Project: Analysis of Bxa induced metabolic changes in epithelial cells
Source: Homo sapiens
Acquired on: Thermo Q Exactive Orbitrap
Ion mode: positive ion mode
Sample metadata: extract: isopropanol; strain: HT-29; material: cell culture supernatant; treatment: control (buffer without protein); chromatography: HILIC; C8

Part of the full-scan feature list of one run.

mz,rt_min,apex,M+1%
301.052,8.01,3.4e4,-
270.110,8.01,2.9e4,-
330.968,8.01,2.2e4,-
299.020,8.02,1.2e5,6
114.091,8.02,4.0e4,-
146.980,8.02,3.1e4,-
196.170,8.02,2.0e5,-
131.118,8.02,8.3e4,-
372.073,8.02,2.3e4,-
271.952,8.03,6.9e4,-
344.021,8.03,5.3e4,9
493.049,8.03,2.6e4,-
264.100,8.03,2.6e4,-
590.063,8.03,2.4e4,-
287.926,8.03,2.1e4,-
151.951,8.03,6.3e4,-
345.005,8.03,3.8e4,-
248.965,8.03,2.7e4,-
247.007,8.03,2.5e4,-
426.045,8.03,2.5e4,-
135.977,8.04,1.3e5,-
316.953,8.04,6.4e4,-
358.000,8.04,4.6e4,-
547.020,8.04,3.8e4,-
569.433,8.04,3.7e4,46
536.054,8.04,3.4e4,-
208.973,8.04,3.2e4,-
495.007,8.04,3.1e4,-
592.021,8.04,3.1e4,-
396.035,8.04,2.7e4,-
673.061,8.04,2.3e4,-
644.034,8.04,2.3e4,-
344.042,8.04,2.3e4,-
620.073,8.04,2.1e4,-
217.017,8.04,1.6e5,-
328.047,8.04,1.5e5,6
371.053,8.04,1.2e5,9
177.025,8.04,9.7e4,-
232.991,8.04,9.2e4,-
358.058,8.04,9.2e4,9
133.061,8.04,9.1e4,-
192.999,8.04,8.1e4,-
479.033,8.04,7.0e4,-
508.060,8.04,6.6e4,16
576.047,8.04,6.3e4,17
342.026,8.04,5.2e4,-
425.061,8.04,4.4e4,-
345.979,8.04,4.3e4,-
439.040,8.04,4.2e4,-
427.019,8.04,4.2e4,-
605.073,8.04,4.1e4,-
274.039,8.04,4.0e4,-
180.087,8.04,3.9e4,-
261.044,8.04,3.2e4,-
455.072,8.04,3.2e4,-
450.006,8.04,3.0e4,-
633.068,8.04,2.8e4,-
155.043,8.04,2.7e4,-
175.119,8.04,2.6e4,-
420.980,8.04,2.2e4,-
565.081,8.04,2.1e4,30
455.014,8.04,2.1e4,-
524.033,8.04,2.0e4,-
662.095,8.04,1.9e4,-
411.045,8.05,1.5e5,9
382.019,8.05,9.8e4,-
76.039,8.05,7.0e4,-
387.027,8.05,6.1e4,-
329.031,8.05,5.7e4,-
231.033,8.05,5.2e4,-
397.993,8.05,4.6e4,-
468.067,8.05,3.9e4,18
374.032,8.05,3.8e4,-
290.013,8.05,3.0e4,-
197.173,8.05,2.8e4,-
522.075,8.05,2.7e4,-
202.069,8.05,2.5e4,-
552.086,8.05,2.2e4,-
523.059,8.05,2.2e4,-
465.980,8.05,2.0e4,-
313.000,8.05,1.9e4,-
244.129,8.06,3.5e4,-
158.118,8.06,2.5e4,-
134.118,8.06,2.5e4,-
482.121,8.06,2.0e4,-
266.111,8.06,2.0e4,-
415.079,8.06,2.0e4,-
255.978,8.06,1.3e5,5
352.992,8.06,2.6e4,-
144.982,8.07,7.6e4,-
482.083,8.07,3.9e4,-
550.070,8.07,3.5e4,-
579.097,8.07,1.9e4,-
453.056,8.07,4.3e4,-
385.069,8.08,1.7e5,8
401.043,8.08,6.7e4,-
372.016,8.08,5.9e4,-
304.028,8.08,4.0e4,-
128.071,8.08,3.0e4,-
442.090,8.08,2.9e4,-
125.986,8.08,2.3e4,-
415.058,8.08,2.1e4,-
424.029,8.08,2.1e4,-
356.042,8.08,1.0e5,-
288.054,8.08,7.3e4,-
222.108,8.08,7.1e4,-
399.084,8.08,5.2e4,-
524.093,8.08,4.5e4,-
429.095,8.08,3.0e4,-
370.058,8.08,2.7e4,-
553.120,8.08,2.7e4,-
250.178,8.08,2.1e4,-
246.145,8.08,2.0e4,-
621.107,8.08,2.0e4,-
427.079,8.09,1.2e5,-
90.055,8.09,1.2e5,-
472.080,8.09,7.1e4,-
222.988,8.09,6.1e4,-
443.053,8.09,5.3e4,-
327.015,8.09,4.6e4,-
470.121,8.09,4.5e4,-
123.080,8.09,4.5e4,-
302.070,8.09,3.5e4,-
330.300,8.09,2.7e4,-
495.067,8.09,2.3e4,-
342.989,8.09,2.3e4,-
345.076,8.09,2.2e4,-
275.002,8.09,2.0e4,-
595.131,8.10,6.3e4,-
259.028,8.10,5.5e4,-
500.132,8.10,4.9e4,-
624.157,8.10,4.1e4,-
513.127,8.10,3.3e4,-
611.104,8.10,2.3e4,-
535.130,8.10,1.9e5,34
443.117,8.10,1.9e5,6
611.169,8.10,1.8e5,38
619.156,8.10,1.4e5,40
131.053,8.10,1.2e5,-
527.644,8.10,8.8e4,-
703.181,8.10,7.0e4,45
451.104,8.10,6.1e4,-
627.142,8.10,4.7e4,49
779.219,8.10,3.9e4,63
391.040,8.10,3.7e4,-
787.206,8.10,3.6e4,63
445.289,8.10,2.7e4,46
543.619,8.10,2.3e4,-
520.135,8.10,1.9e4,-
711.168,8.11,8.9e4,31
559.091,8.11,2.6e4,-
353.084,8.11,2.0e4,-
505.161,8.11,7.8e4,-
203.114,8.11,3.7e4,-
516.152,8.11,3.7e4,41
187.030,8.12,1.4e5,6
186.036,8.12,9.7e4,11
76.076,8.12,4.8e4,-
168.006,8.12,5.7e4,-
130.046,8.13,4.2e4,-
127.050,8.13,2.1e4,-
169.063,8.15,3.9e4,-
80.049,8.15,2.3e4,-
293.146,8.16,6.4e4,-
85.028,8.16,2.7e4,-
147.632,8.16,3.0e4,-
146.523,8.16,2.8e4,-
129.590,8.16,2.5e4,-
130.512,8.16,2.2e4,-
102.055,8.17,1.1e5,-
173.452,8.17,2.6e4,-
477.162,8.17,5.4e4,-
129.066,8.17,5.1e4,14
173.454,8.17,2.3e4,-
331.093,8.18,4.1e4,-
170.055,8.18,4.0e4,-
219.134,8.18,3.9e4,-
147.083,8.19,7.1e4,-
483.179,8.19,2.7e4,-
169.063,8.20,2.7e4,-
516.152,8.23,3.7e4,-
144.102,8.23,2.8e4,-
160.034,8.24,4.1e4,-
503.097,8.24,2.5e4,35
647.102,8.24,1.9e4,-
86.096,8.25,1.0e5,-
202.078,8.25,2.8e4,-
328.086,8.25,2.3e4,-
74.096,8.26,9.0e4,-
451.105,8.26,3.6e4,41
695.695,8.26,3.4e4,-
479.051,8.26,2.8e4,-
247.159,8.26,2.1e4,-
524.135,8.26,2.0e4,-
175.119,8.26,2.0e4,-
196.170,8.26,1.9e5,-
443.118,8.26,1.4e5,34
289.293,8.26,4.6e4,-
195.123,8.26,2.0e4,-
535.130,8.27,1.1e5,39
